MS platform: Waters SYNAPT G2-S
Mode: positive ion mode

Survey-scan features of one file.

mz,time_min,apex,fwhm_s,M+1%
291.143,4.46,1.9e2,8,-
276.896,4.46,1.9e2,21,-
192.941,4.47,5.6e2,7,-
352.911,4.47,4.3e2,14,-
379.195,4.47,2.7e2,8,-
396.270,4.47,2.5e2,14,-
304.917,4.47,2.5e2,11,-
363.860,4.47,1.8e2,9,-
235.981,4.47,1.7e2,13,-
160.963,4.49,6.4e2,18,-
208.915,4.49,3.3e2,7,-
130.967,4.49,3.1e2,15,-
318.865,4.49,2.5e2,5,-
115.965,4.49,2.1e2,60,-
241.018,4.49,1.7e2,9,-
302.929,4.49,1.7e2,6,-
498.834,4.51,2.4e2,4,-
350.888,4.51,2.2e2,12,-
236.940,4.51,2.2e2,24,-
130.992,4.51,1.8e2,24,-
247.943,4.52,2.7e2,27,-
367.884,4.52,2.3e2,17,-
182.983,4.52,2.1e2,15,-
364.887,4.52,1.9e2,12,-
292.923,4.52,1.6e2,10,-
268.952,4.54,4.8e2,15,-
257.968,4.54,4.7e2,26,-
308.908,4.54,3.3e2,33,-
278.907,4.54,3.0e2,7,-
344.904,4.54,2.5e2,20,-
112.968,4.54,1.8e2,9,-
219.926,4.54,1.7e2,12,-
497.836,4.56,3.4e2,56,-
286.960,4.56,3.3e2,10,-
332.916,4.56,2.0e2,11,-
212.966,4.56,1.8e2,12,-
550.349,4.56,1.7e2,11,-
155.003,4.56,1.7e2,8,-
290.923,4.58,3.1e2,6,-
226.991,4.58,2.5e2,16,-
